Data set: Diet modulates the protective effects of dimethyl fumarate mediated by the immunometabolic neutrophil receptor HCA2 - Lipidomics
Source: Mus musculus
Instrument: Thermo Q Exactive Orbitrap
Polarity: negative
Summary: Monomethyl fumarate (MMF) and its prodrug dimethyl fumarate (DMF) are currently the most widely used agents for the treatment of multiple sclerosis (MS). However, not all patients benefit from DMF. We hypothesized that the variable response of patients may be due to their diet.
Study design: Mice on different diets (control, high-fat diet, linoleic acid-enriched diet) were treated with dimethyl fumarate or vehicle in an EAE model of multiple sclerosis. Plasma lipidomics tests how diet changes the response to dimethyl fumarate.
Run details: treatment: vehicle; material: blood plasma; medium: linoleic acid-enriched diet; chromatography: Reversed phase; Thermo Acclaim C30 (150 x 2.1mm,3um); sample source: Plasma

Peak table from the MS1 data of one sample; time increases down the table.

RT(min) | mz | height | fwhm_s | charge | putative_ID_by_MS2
1.19 | 1573.872 | 2.2e6 | 5 | 1 |
1.19 | 1529.846 | 2.1e6 | 5 | 1 |
1.19 | 1485.820 | 2.1e6 | 5 | 1 |
1.19 | 1617.898 | 1.9e6 | 9 | 1 |
1.19 | 1441.795 | 1.9e6 | 6 | 1 |
1.19 | 1397.768 | 1.8e6 | 5 | 1 |
1.19 | 1353.742 | 1.5e6 | 6 | - |
1.19 | 1662.928 | 1.4e6 | 9 | - |
1.28 | 269.087 | 2.6e6 | 11 | 1 |
1.41 | 351.012 | 1.6e6 | 11 | 1 |
1.41 | 335.047 | 1.3e6 | 11 | 1 |
1.45 | 329.030 | 5.5e6 | 13 | 1 |
1.45 | 514.284 | 2.3e6 | 11 | 1 |
1.45 | 313.065 | 2.0e6 | 11 | 1 |
1.50 | 291.083 | 5.5e6 | 17 | 1 | EDTA, C10H16N2O8 [M-H]-
1.54 | 315.127 | 1.5e6 | 12 | 1 |
1.58 | 407.280 | 1.9e6 | 11 | 1 |
1.58 | 329.233 | 1.9e6 | 16 | 1 |
1.61 | 343.995 | 7.0e6 | 43 | 1 |
1.61 | 329.047 | 2.9e6 | 11 | 1 |
1.80 | 484.268 | 9.3e6 | 9 | 1 | LPC 12:0, C20H42NO7P [M+HCOO]-
1.80 | 424.247 | 1.8e6 | 11 | 1 |
1.95 | 265.148 | 2.6e6 | 9 | 1 |
2.18 | 325.184 | 1.8e6 | 13 | 1 |
2.28 | 311.168 | 2.4e6 | 14 | 1 |
2.33 | 512.299 | 2.4e7 | 11 | 1 |
2.33 | 619.288 | 8.9e6 | 14 | 1 | LPI 20:4, C29H49O12P [M-H]-
2.33 | 452.278 | 4.2e6 | 14 | 1 |
2.33 | 562.314 | 4.1e6 | 16 | 1 | LPC 18:3, C26H48NO7P [M+HCOO]-
2.33 | 502.293 | 1.5e6 | 14 | 1 | C25H45NO7P-
2.45 | 538.314 | 3.8e7 | 16 | 1 |
2.45 | 612.330 | 1.8e7 | 14 | 1 | LPC 22:6, C30H50NO7P [M+HCOO]-
2.45 | 552.309 | 1.3e7 | 14 | 1 | C29H47NO7P-
2.45 | 478.293 | 1.1e7 | 14 | 1 | C23H45NO7P-
2.45 | 1031.631 | 1.7e6 | 10 | 1 |
2.45 | 1105.646 | 1.5e6 | 7 | 1 |
2.49 | 1057.646 | 2.8e6 | 14 | 1 |
2.49 | 1081.645 | 2.7e6 | 12 | 1 |
2.49 | 1155.662 | 1.3e6 | 9 | - |
2.49 | 450.262 | 1.2e6 | 14 | - | LPE 16:1, C21H42NO7P [M-H]-
2.54 | 588.330 | 7.6e7 | 15 | 1 | LPC 20:4, C28H50NO7P [M+HCOO]-
2.54 | 1131.661 | 4.9e6 | 11 | 1 |
2.54 | 524.277 | 3.6e6 | 14 | 1 | LPE 22:6, C27H44NO7P [M-H]-
2.54 | 582.282 | 1.8e6 | 12 | 1 |
2.54 | 1650.994 | 1.2e6 | 11 | 1 |
2.59 | 528.308 | 4.4e7 | 15 | 1 | C27H47NO7P-
2.59 | 303.232 | 3.4e6 | 15 | 1 |
2.59 | 325.183 | 2.5e6 | 15 | 1 |
2.59 | 1175.647 | 1.4e6 | 12 | 1 |
2.59 | 1043.610 | 1.2e6 | 10 | - |
2.63 | 564.330 | 2.9e8 | 14 | 1 | C26H50NO7P [M+HCOO]-
2.63 | 504.309 | 1.3e8 | 14 | 1 | C25H47NO7P-
2.63 | 1083.661 | 4.9e7 | 12 | 1 |
2.63 | 1107.661 | 1.9e7 | 13 | 1 |
2.63 | 500.277 | 1.6e7 | 12 | 1 |
2.63 | 279.232 | 1.1e7 | 14 | 1 |
2.63 | 1626.989 | 4.6e6 | 10 | 1 |
2.63 | 608.356 | 4.0e6 | 12 | 1 |
2.63 | 2146.313 | 1.5e6 | 10 | 1 |
2.66 | 1602.991 | 9.5e6 | 12 | 1 |
2.66 | 558.283 | 7.3e6 | 14 | 1 |
2.66 | 1019.609 | 3.6e6 | 12 | 1 |
2.66 | 1151.647 | 2.7e6 | 16 | 1 |
2.66 | 2122.318 | 2.7e6 | 8 | 1 |
2.66 | 578.345 | 2.3e6 | 14 | 1 |
2.66 | 526.314 | 2.2e6 | 10 | 1 |
2.66 | 1670.978 | 1.7e6 | 10 | 1 |
2.71 | 632.317 | 2.3e6 | 21 | 1 | C28H52NNaO11P-
2.73 | 476.277 | 1.2e7 | 12 | 1 | LPE 18:2, C23H44NO7P [M-H]-
2.73 | 995.609 | 2.5e6 | 12 | 1 |
2.76 | 534.283 | 6.1e6 | 11 | 1 |
2.84 | 621.304 | 3.8e6 | 13 | 1 | LPI 20:3, C29H51O12P [M-H]-
2.84 | 552.330 | 2.2e6 | 13 | 1 |
2.87 | 1059.662 | 1.4e6 | 9 | 1 |
2.91 | 590.346 | 4.0e7 | 26 | 1 | LPC 20:3, C28H52NO7P [M+HCOO]-
2.91 | 530.324 | 2.8e7 | 26 | 1 |
2.91 | 614.345 | 1.0e7 | 14 | 1 |
2.91 | 554.324 | 6.8e6 | 14 | 1 |
2.91 | 305.248 | 2.2e6 | 26 | 1 |
2.91 | 1135.693 | 1.6e6 | 14 | 1 |
2.91 | 1153.664 | 1.2e6 | 14 | 1 |
2.96 | 597.304 | 2.5e6 | 14 | 1 | LPI 18:1, C27H51O12P [M-H]-
2.96 | 339.199 | 1.9e6 | 17 | 1 |
3.00 | 526.293 | 1.3e6 | 12 | - | LPE 22:5, C27H46NO7P [M-H]-
3.11 | 540.330 | 3.0e8 | 14 | 1 |
3.11 | 480.309 | 1.0e8 | 14 | 1 |
3.11 | 1035.662 | 5.3e7 | 12 | 1 |
3.11 | 1530.992 | 1.2e7 | 12 | 1 |
3.11 | 1085.678 | 9.1e6 | 14 | 1 |
3.11 | 1557.008 | 5.8e6 | 14 | 1 |
3.11 | 255.233 | 4.0e6 | 14 | 1 |
3.11 | 1581.008 | 3.6e6 | 10 | 1 |
3.11 | 584.356 | 2.9e6 | 12 | 1 | C27H55NO10P-
3.11 | 554.345 | 2.4e6 | 12 | 1 |
3.11 | 608.317 | 2.0e6 | 22 | 1 |
3.11 | 1103.648 | 1.9e6 | 15 | 1 |
3.11 | 2076.340 | 1.2e6 | 13 | 1 |
3.11 | 1599.983 | 1.1e6 | 10 | - |
3.20 | 1061.678 | 3.2e7 | 17 | 1 |
3.20 | 452.277 | 1.1e7 | 12 | 1 |
3.20 | 1111.693 | 6.1e6 | 10 | 1 |
3.20 | 1068.721 | 2.9e6 | 13 | 1 |
3.20 | 1129.663 | 1.6e6 | 19 | 1 |
3.20 | 947.611 | 1.4e6 | 11 | - |
3.20 | 1651.010 | 1.1e6 | 17 | - |
3.20 | 1633.040 | 1.1e6 | 19 | - |
3.24 | 573.389 | 1.8e7 | 11 | 1 |
3.24 | 513.368 | 1.0e7 | 11 | 1 |
3.24 | 1094.737 | 6.8e6 | 11 | 1 |
3.24 | 1583.022 | 5.9e6 | 12 | 1 |
3.24 | 510.282 | 5.5e6 | 11 | 1 |
3.24 | 973.625 | 2.8e6 | 11 | 1 |
3.24 | 2104.367 | 2.1e6 | 9 | 1 |
3.24 | 502.293 | 1.4e6 | 26 | 1 | LPE 20:3, C25H46NO7P [M-H]-
3.24 | 572.383 | 1.2e6 | 11 | - |
3.28 | 566.346 | 3.2e8 | 14 | 1 |
3.28 | 506.324 | 1.7e8 | 14 | 1 |
3.28 | 1087.693 | 5.6e7 | 11 | 1 |
3.28 | 1609.038 | 1.3e7 | 11 | 1 |
3.28 | 281.248 | 1.3e7 | 14 | 1 |
3.28 | 2130.379 | 4.0e6 | 11 | 1 |
3.28 | 580.361 | 3.2e6 | 14 | - |
3.28 | 610.371 | 3.0e6 | 14 | 1 | C29H57NO10P-
3.28 | 1616.082 | 1.7e6 | 11 | 1 |
3.28 | 2198.364 | 1.3e6 | 9 | 1 |
3.32 | 1155.680 | 3.7e6 | 14 | 1 |
3.32 | 2652.717 | 2.3e6 | 14 | 1 |
3.32 | 1677.027 | 1.8e6 | 14 | 1 |
3.32 | 1131.721 | 1.1e6 | 9 | - |
3.35 | 478.293 | 1.2e7 | 12 | 1 | LPE 18:1, C23H46NO7P [M-H]-
3.35 | 485.337 | 6.5e6 | 11 | 1 |
3.35 | 543.343 | 3.5e6 | 9 | 1 |
3.35 | 999.641 | 2.3e6 | 9 | 1 |
3.35 | 634.333 | 2.2e6 | 17 | 1 |
3.35 | 1006.685 | 1.5e6 | 9 | 1 |
3.35 | 473.281 | 1.1e6 | 9 | - |
3.39 | 536.299 | 5.1e6 | 12 | 1 |
3.48 | 592.362 | 6.3e6 | 16 | 1 | LPC 20:2, C28H54NO7P [M+HCOO]-
3.48 | 532.340 | 4.9e6 | 14 | 1 |
3.53 | 655.422 | 2.4e6 | 11 | 1 |
3.57 | 466.330 | 2.1e6 | 14 | 1 |
3.57 | 526.351 | 1.7e6 | 14 | 1 | C25H53NO8P-
3.62 | 554.346 | 2.1e6 | 14 | 1 |
3.66 | 660.168 | 4.2e6 | 20 | 1 |
3.66 | 570.172 | 2.9e6 | 20 | 1 |
3.66 | 1229.331 | 1.4e6 | 16 | 1 |
3.71 | 602.162 | 1.5e6 | 20 | 1 |
3.76 | 599.320 | 5.9e6 | 10 | 1 | LPI 18:0, C27H53O12P [M-H]-
3.80 | 696.452 | 1.1e6 | 9 | 1 |
3.87 | 704.337 | 1.2e6 | 14 | - |
3.94 | 1227.699 | 2.4e6 | 22 | 1 |
3.97 | 1751.061 | 1.5e6 | 16 | 1 |
3.97 | 568.325 | 1.2e6 | 14 | - |
3.99 | 568.361 | 2.6e8 | 13 | 1 |
3.99 | 508.340 | 1.6e8 | 10 | 1 | C25H51NO7P-
3.99 | 1091.725 | 4.8e7 | 8 | 1 |
3.99 | 1615.086 | 1.4e7 | 8 | 1 |
3.99 | 283.264 | 1.2e7 | 10 | 1 |
3.99 | 1159.713 | 5.9e6 | 14 | 1 |
3.99 | 2138.444 | 4.7e6 | 8 | 1 |
3.99 | 636.349 | 3.9e6 | 22 | 1 |
3.99 | 1683.074 | 3.8e6 | 13 | 1 |
3.99 | 2206.429 | 2.8e6 | 8 | 1 |
3.99 | 612.388 | 2.3e6 | 13 | 1 |
3.99 | 582.377 | 2.1e6 | 13 | 1 |
3.99 | 2661.795 | 1.8e6 | 8 | 1 |
3.99 | 2729.779 | 1.7e6 | 8 | 1 |
4.04 | 538.314 | 1.2e7 | 10 | 1 |
4.04 | 594.377 | 8.5e6 | 10 | 1 |
4.04 | 1117.741 | 2.5e6 | 10 | 1 |
4.07 | 480.309 | 2.0e7 | 10 | 1 |
4.07 | 534.356 | 6.4e6 | 10 | 1 |
4.07 | 1003.673 | 3.4e6 | 9 | 1 |
4.14 | 506.325 | 1.2e6 | 11 | - |
4.57 | 648.473 | 1.3e6 | 14 | 1 |
4.67 | 655.424 | 1.2e6 | 9 | 1 |
4.72 | 355.159 | 1.5e6 | 7 | - |
4.82 | 596.395 | 1.6e6 | 10 | 1 |
4.82 | 708.490 | 1.4e6 | 8 | 1 |
4.82 | 536.373 | 1.2e6 | 11 | 1 | C27H55NO7P-
4.84 | 666.437 | 3.2e6 | 11 | 1 | PC 24:0, C32H64NO8P [M+HCOO]-
4.84 | 606.415 | 1.7e6 | 11 | 1 |
4.84 | 663.474 | 1.5e6 | 11 | 1 | SM 28:1;O2, C33H67N2O6P [M+HCOO]-
4.84 | 603.452 | 1.4e6 | 11 | 1 |
4.96 | 1314.717 | 1.5e6 | 10 | 1 |
5.01 | 465.304 | 1.4e8 | 11 | 1 |
5.01 | 953.598 | 8.4e6 | 8 | 1 |
5.01 | 533.291 | 5.5e6 | 13 | 1 |
5.01 | 931.617 | 4.2e6 | 8 | 1 |
5.01 | 1021.586 | 2.8e6 | 8 | 1 |
5.01 | 1441.890 | 2.1e6 | 8 | 1 |
5.01 | 343.995 | 1.8e6 | 13 | 1 |
5.01 | 601.279 | 1.7e6 | 13 | 1 |
5.01 | 1089.573 | 1.7e6 | 11 | 1 |
5.01 | 550.282 | 1.5e6 | 13 | 1 |
5.01 | 669.267 | 1.1e6 | 14 | 1 |
5.10 | 778.531 | 1.7e6 | 11 | 1 |
5.14 | 752.515 | 1.6e6 | 11 | 1 |
5.23 | 915.602 | 3.7e6 | 9 | 1 |
5.67 | 605.407 | 4.3e6 | 11 | 1 | C35H57O8-
5.70 | 691.504 | 8.1e6 | 12 | 1 | C36H72N2O8P-
5.70 | 631.483 | 5.2e6 | 12 | 1 | C34H68N2O6P-
5.70 | 762.535 | 1.3e6 | 12 | 1 |
5.70 | 759.491 | 1.2e6 | 12 | 1 |
5.75 | 804.507 | 5.7e6 | 13 | 1 |
5.75 | 872.495 | 2.0e6 | 13 | 1 |
5.75 | 940.482 | 1.5e6 | 13 | 1 |
5.79 | 736.520 | 8.0e7 | 12 | 1 |
5.79 | 694.467 | 5.6e6 | 15 | 1 | PC 26:0, C34H68NO8P [M+HCOO]-
5.79 | 634.446 | 2.3e6 | 15 | 1 |
5.79 | 1008.469 | 1.2e6 | 13 | 1 |
5.85 | 383.189 | 3.5e6 | 12 | - |
5.85 | 1342.748 | 2.5e6 | 9 | 1 |
5.85 | 717.520 | 1.7e6 | 12 | 1 |
5.85 | 343.995 | 1.4e6 | 15 | 1 |
6.12 | 560.436 | 1.7e6 | 11 | 1 |
6.18 | 746.500 | 2.3e6 | 14 | 1 |
6.18 | 780.547 | 1.6e6 | 11 | 1 |
6.27 | 604.463 | 2.0e6 | 10 | 1 |
6.37 | 704.533 | 2.8e6 | 13 | 1 | C38H75NO10 [M-H]-
6.37 | 750.538 | 1.4e6 | 13 | 1 |
6.51 | 574.452 | 1.1e7 | 10 | 1 |
6.68 | 618.478 | 2.1e6 | 11 | 1 |
6.79 | 830.499 | 1.2e6 | 15 | 1 | C46H74NO10P [M-H]-
6.91 | 719.535 | 2.0e7 | 13 | 1 | SM 32:1;O2, C37H75N2O6P [M+HCOO]-
6.91 | 659.513 | 1.0e7 | 13 | 1 |
6.91 | 822.529 | 3.4e6 | 13 | 1 | PC 36:6, C44H76NO8P [M+HCOO]-
6.91 | 787.522 | 2.7e6 | 11 | 1 | C39H77N2NaO10P-
6.91 | 855.509 | 1.8e6 | 11 | 1 |
6.91 | 923.497 | 1.3e6 | 11 | 1 |
6.91 | 686.522 | 1.2e6 | 13 | 1 | C38H72NO9-
7.01 | 764.550 | 1.2e7 | 11 | 1 |
7.04 | 1370.778 | 2.1e7 | 13 | 1 | C65H116N3O27-
7.04 | 722.498 | 2.0e7 | 17 | 1 | PC 28:0, C36H72NO8P [M+HCOO]-
7.04 | 662.477 | 6.1e6 | 17 | 1 |
7.04 | 898.561 | 4.4e6 | 13 | 1 | C50H80NO8P [M+HCOO]-
7.04 | 1438.766 | 2.2e6 | 13 | 1 |
7.04 | 915.599 | 1.8e6 | 11 | 1 |
7.04 | 790.485 | 1.3e6 | 17 | 1 | C38H74NNaO12P-
7.09 | 848.545 | 3.7e6 | 23 | 1 | C46H78NO8P [M+HCOO]-
7.15 | 745.551 | 1.5e7 | 15 | 1 | C40H78N2O8P-
7.15 | 685.529 | 5.1e6 | 15 | 1 | C38H74N2O6P-
7.15 | 813.538 | 1.7e6 | 15 | - | C41H79N2NaO10P-
7.15 | 881.523 | 1.4e6 | 15 | 1 | PI 38:6, C47H79O13P [M-H]-
7.19 | 748.514 | 1.1e7 | 18 | 1 | PC 30:1, C38H74NO8P [M+HCOO]-
7.19 | 688.493 | 2.6e6 | 18 | 1 |
7.24 | 798.530 | 1.6e7 | 15 | 1 | PC 34:4, C42H76NO8P [M+HCOO]-
7.24 | 738.509 | 2.3e6 | 15 | 1 |
7.29 | 866.517 | 1.4e6 | 15 | 1 | C44H78NNaO12P-
7.29 | 670.527 | 1.3e6 | 12 | 1 |
7.39 | 874.561 | 1.2e7 | 15 | 1 |
7.39 | 588.467 | 5.8e6 | 12 | 1 |
7.39 | 942.548 | 1.3e6 | 15 | 1 |
7.39 | 652.456 | 1.2e6 | 15 | 1 | LPC 24:0, C32H66NO7P [M+HCOO]-
7.43 | 824.545 | 1.4e7 | 22 | 1 | PC 36:5, C44H78NO8P [M+HCOO]-
7.43 | 764.525 | 1.7e6 | 22 | 1 |
7.43 | 892.532 | 1.2e6 | 22 | 1 | C46H80NNaO12P-
7.49 | 774.530 | 4.5e7 | 13 | 1 | PC 32:2, C40H76NO8P [M+HCOO]-
7.49 | 714.508 | 8.0e6 | 16 | 1 |
7.49 | 881.519 | 4.7e6 | 14 | 1 |
7.49 | 842.517 | 3.0e6 | 16 | 1 | C42H78NNaO12P-
7.49 | 910.504 | 1.7e6 | 16 | 1 |
7.49 | 901.546 | 1.2e6 | 19 | 1 |
7.49 | 1504.059 | 1.1e6 | 13 | 1 |
7.66 | 800.545 | 3.0e7 | 27 | 1 | PC 34:3, C42H78NO8P [M+HCOO]-
7.66 | 733.551 | 8.1e6 | 11 | 1 |
7.66 | 740.524 | 4.2e6 | 27 | 1 | C41H76NO8P [M-H]-
7.66 | 673.529 | 3.6e6 | 14 | 1 |
7.66 | 868.532 | 2.2e6 | 24 | 1 | C44H80NNaO12P-
7.66 | 765.577 | 1.4e6 | 14 | 1 |
7.66 | 936.520 | 1.2e6 | 21 | 1 |
7.72 | 850.561 | 3.6e7 | 17 | 1 | PC 38:6, C46H80NO8P [M+HCOO]-
7.72 | 807.503 | 4.9e6 | 17 | 1 | PI 32:1, C41H77O13P [M-H]-
7.72 | 790.541 | 3.1e6 | 17 | 1 |
7.72 | 918.549 | 2.8e6 | 17 | 1 | C48H82NNaO12P-
7.72 | 986.536 | 1.5e6 | 17 | 1 |
7.72 | 786.508 | 1.3e6 | 14 | - |
7.72 | 736.490 | 1.2e6 | 14 | 1 | PE 36:5, C41H72NO8P [M-H]-
7.78 | 732.564 | 9.6e6 | 14 | - |
7.78 | 778.569 | 4.0e6 | 14 | 1 |
7.88 | 857.519 | 7.3e7 | 12 | 1 |
7.88 | 925.507 | 5.3e6 | 12 | 1 |
7.88 | 763.561 | 2.1e6 | 16 | 1 |
7.88 | 993.494 | 1.8e6 | 12 | 1 |
7.94 | 1639.079 | 1.7e6 | 13 | 1 |
7.98 | 826.561 | 5.9e7 | 16 | 1 |
7.98 | 883.535 | 2.8e7 | 13 | 1 |
7.98 | 766.539 | 6.7e6 | 16 | 1 |
7.98 | 894.548 | 4.0e6 | 20 | 1 |
7.98 | 951.522 | 1.8e6 | 17 | 1 | C48H81NaO15P-
7.98 | 1608.119 | 1.7e6 | 16 | 1 |
7.98 | 962.536 | 1.6e6 | 27 | 1 |
8.05 | 833.519 | 1.7e7 | 17 | 1 | PI 34:2, C43H79O13P [M-H]-
8.05 | 900.577 | 3.4e6 | 24 | 1 | PC 42:9, C50H82NO8P [M+HCOO]-
8.05 | 812.546 | 1.6e6 | 17 | 1 |
8.11 | 716.569 | 3.1e6 | 15 | 1 |
8.11 | 762.574 | 2.0e6 | 15 | - |
8.11 | 901.509 | 1.4e6 | 15 | 1 |
8.23 | 820.514 | 4.1e6 | 13 | 1 |
8.23 | 860.539 | 1.7e6 | 13 | - |
8.28 | 800.545 | 2.8e7 | 16 | 1 | PC 34:3, C42H78NO8P [M+HCOO]-
8.28 | 1175.776 | 1.1e7 | 16 | 1 | C73H107O12-
8.28 | 788.546 | 5.0e6 | 16 | 1 |
8.28 | 740.524 | 4.0e6 | 19 | 1 | C41H76NO8P [M-H]-
8.28 | 1173.761 | 2.8e6 | 13 | 1 |
8.28 | 868.533 | 2.5e6 | 16 | 1 |
8.28 | 936.520 | 1.3e6 | 16 | 1 |
8.32 | 986.535 | 1.4e6 | 16 | 1 |
8.32 | 846.529 | 1.2e6 | 16 | 1 |
8.38 | 918.548 | 5.7e6 | 21 | 1 | C48H82NNaO12P-
8.38 | 814.561 | 2.4e6 | 27 | - |
8.38 | 1606.104 | 1.4e6 | 17 | 1 |
8.43 | 850.561 | 2.2e8 | 14 | 1 | PC 38:6, C46H80NO8P [M+HCOO]-
8.43 | 747.566 | 1.4e8 | 14 | 1 |
8.43 | 687.545 | 4.9e7 | 14 | 1 |
8.43 | 790.539 | 2.1e7 | 14 | 1 | C45H78NO8P [M-H]-
8.43 | 1553.126 | 1.4e7 | 14 | 1 |
8.43 | 1656.121 | 9.3e6 | 14 | 1 |
8.43 | 1450.132 | 5.2e6 | 14 | 1 |
8.43 | 815.555 | 3.5e6 | 18 | - |
8.43 | 1621.113 | 2.5e6 | 14 | 1 |
8.43 | 829.567 | 2.5e6 | 14 | - |
8.43 | 864.576 | 2.3e6 | 14 | 1 | C48H83NO10P-
8.43 | 1724.107 | 1.8e6 | 14 | 1 |
8.43 | 2427.666 | 1.2e6 | 14 | 1 |
8.49 | 816.556 | 4.5e6 | 18 | 1 |
8.49 | 1682.136 | 3.3e6 | 15 | 1 |
8.49 | 714.553 | 3.0e6 | 15 | 1 | C40H77NO9 [M-H]-
8.49 | 1579.143 | 2.2e6 | 15 | 1 |
8.49 | 820.572 | 1.7e6 | 21 | 1 |
8.49 | 1453.090 | 1.6e6 | 12 | 1 |
8.49 | 760.558 | 1.5e6 | 15 | - |
8.56 | 876.576 | 5.4e7 | 15 | 1 | PC 40:7, C48H82NO8P [M+HCOO]-
8.56 | 750.529 | 3.1e7 | 18 | 1 | PC 30:0, C38H76NO8P [M+HCOO]-
8.56 | 690.508 | 7.0e6 | 18 | 1 | C37H73NO8P-
8.56 | 859.534 | 6.0e6 | 21 | 1 | PI 36:3, C45H81O13P [M-H]-
8.56 | 944.564 | 2.2e6 | 15 | 1 | C50H84NNaO12P-
8.56 | 1556.082 | 1.4e6 | 24 | 1 |
8.62 | 782.638 | 3.4e7 | 14 | 1 |
8.62 | 796.514 | 1.2e7 | 14 | 1 |
8.62 | 722.617 | 8.2e6 | 14 | 1 |
8.62 | 781.632 | 1.8e6 | 10 | - |
8.62 | 850.626 | 1.7e6 | 21 | 1 |
8.62 | 1582.096 | 1.4e6 | 18 | 1 |
8.68 | 822.529 | 8.1e6 | 18 | 1 |
8.68 | 1398.810 | 4.7e6 | 14 | 1 | C67H120N3O27-
8.68 | 844.532 | 3.7e6 | 14 | 1 |
8.68 | 753.542 | 3.1e6 | 14 | 1 |
8.68 | 885.549 | 2.0e6 | 18 | 1 | PI 38:4, C47H83O13P [M-H]-
8.73 | 776.545 | 1.6e8 | 14 | 1 |
8.73 | 716.524 | 2.8e7 | 14 | 1 |
8.73 | 1508.089 | 6.8e6 | 10 | 1 |
8.73 | 773.581 | 3.3e6 | 18 | 1 | SM 36:2;O2, C41H81N2O6P [M+HCOO]-
8.73 | 627.500 | 2.2e6 | 11 | - |
8.73 | 1626.090 | 1.6e6 | 18 | 1 |
8.73 | 2291.648 | 1.3e6 | 11 | - |
8.79 | 762.508 | 1.3e7 | 15 | 1 | PE 38:6, C43H74NO8P [M-H]-
8.79 | 1558.104 | 1.2e7 | 15 | 1 |
8.79 | 2339.657 | 2.9e6 | 15 | 1 |
8.85 | 826.561 | 4.8e8 | 15 | 1 |
8.85 | 766.540 | 5.9e7 | 15 | 1 |
8.85 | 1608.120 | 4.1e7 | 15 | 1 |
8.85 | 894.548 | 6.1e6 | 15 | 1 |
8.85 | 2389.671 | 5.7e6 | 15 | 1 |
8.85 | 840.576 | 4.9e6 | 15 | 1 |
8.85 | 772.514 | 3.3e6 | 15 | 1 |
8.85 | 1676.108 | 3.1e6 | 15 | 1 |
8.85 | 2415.686 | 2.9e6 | 22 | 1 |
8.85 | 1523.110 | 2.5e6 | 11 | 1 |
8.85 | 870.586 | 2.3e6 | 15 | 1 |
8.85 | 2365.670 | 2.0e6 | 15 | 1 |
8.85 | 769.549 | 1.5e6 | 15 | - |
8.92 | 852.576 | 1.4e8 | 18 | 1 | PC 38:5, C46H82NO8P [M+HCOO]-
8.92 | 740.547 | 3.2e7 | 15 | 1 |
8.92 | 1634.135 | 1.5e7 | 15 | 1 |
8.92 | 792.556 | 1.1e7 | 15 | 1 |
8.92 | 698.558 | 8.6e6 | 11 | 1 | C40H76NO8-
8.92 | 1660.153 | 3.7e6 | 15 | 1 |
8.92 | 788.524 | 2.9e6 | 25 | 1 | PE 40:7, C45H76NO8P [M-H]-
8.92 | 920.564 | 2.6e6 | 15 | 1 | C48H84NNaO12P-
8.92 | 739.541 | 2.4e6 | 15 | - |
8.92 | 866.591 | 1.4e6 | 15 | 1 | C48H85NO10P-
8.98 | 1584.120 | 1.3e7 | 26 | 1 |
8.98 | 1652.109 | 1.1e6 | 19 | 1 |
9.04 | 1611.135 | 1.4e7 | 26 | - |
9.04 | 802.499 | 4.4e6 | 14 | 1 |
9.04 | 2367.685 | 4.1e6 | 18 | 1 |
9.04 | 2342.675 | 3.5e6 | 14 | - |
9.04 | 1534.104 | 1.5e6 | 29 | 1 |
9.09 | 802.562 | 8.2e8 | 18 | 1 |
9.09 | 742.540 | 1.2e8 | 14 | 1 |
9.09 | 1560.121 | 1.2e8 | 14 | 1 |
9.09 | 2317.673 | 2.1e7 | 14 | 1 |
9.09 | 816.576 | 8.1e6 | 18 | 1 | PC 34:2, C42H80NO8P [M+CH3COO]-
9.09 | 870.548 | 7.3e6 | 22 | 1 |
9.09 | 1628.106 | 4.0e6 | 14 | 1 |
9.09 | 846.586 | 3.4e6 | 18 | 1 |
9.09 | 749.581 | 2.1e6 | 18 | 1 | SM 34:0;O2, C39H81N2O6P [M+HCOO]-
9.09 | 743.488 | 2.0e6 | 14 | 1 | C40H73O10P [M-H]-
9.09 | 1618.096 | 1.9e6 | 11 | - |
